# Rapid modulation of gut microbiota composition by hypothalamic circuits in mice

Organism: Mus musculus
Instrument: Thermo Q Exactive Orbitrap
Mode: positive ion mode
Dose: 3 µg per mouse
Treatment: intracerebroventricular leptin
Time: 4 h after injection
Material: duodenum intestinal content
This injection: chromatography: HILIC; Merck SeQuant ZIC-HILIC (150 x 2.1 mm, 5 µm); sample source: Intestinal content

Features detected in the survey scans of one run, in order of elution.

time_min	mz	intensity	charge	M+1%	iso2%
0.16	105.042	8.5e5	-	-	-
0.16	61.040	2.6e5	-	-	-
0.16	164.092	4.3e4	-	-	-
0.21	146.980	1.2e6	-	-	-
0.21	744.553	3.6e4	-	-	-
0.37	105.042	1.0e6	-	-	-
0.37	72.081	7.5e5	-	-	-
0.37	79.990	4.4e5	-	-	-
0.37	60.081	2.8e5	-	-	-
0.37	92.037	4.4e4	-	-	-
0.37	758.568	3.5e4	-	-	-
0.43	64.016	8.8e5	-	-	-
0.43	88.076	4.7e5	-	-	-
0.43	104.071	4.0e5	-	-	-
0.43	67.042	2.9e5	-	-	-
0.43	62.060	1.5e5	-	-	-
0.43	168.069	3.8e4	-	-	-
0.43	182.081	3.4e4	-	-	-
0.48	84.081	1.7e6	1	5	-
0.48	105.042	8.8e5	-	-	-
0.48	81.025	4.9e4	-	-	-
0.53	181.899	3.3e4	-	-	-
0.59	82.048	7.1e5	1	7	-
0.59	150.058	1.8e5	-	-	-
0.59	433.283	3.1e4	-	-	-
0.64	440.337	9.2e4	-	-	-
0.64	95.064	5.3e4	-	-	-
0.64	95.058	4.9e4	-	-	-
0.64	81.049	4.0e4	-	-	-
0.70	298.274	1.0e5	-	-	-
0.70	154.061	4.5e4	-	-	-
0.70	95.056	3.9e4	-	-	-
0.75	74.096	8.4e5	-	-	-
0.86	634.540	7.5e5	-	-	-
0.92	369.351	1.6e6	1	28	-
0.92	228.196	1.1e6	-	-	-
0.92	244.191	8.5e5	-	-	-
0.92	372.311	6.9e5	-	-	-
0.92	355.284	4.9e5	-	-	-
0.92	502.498	4.5e4	-	-	-
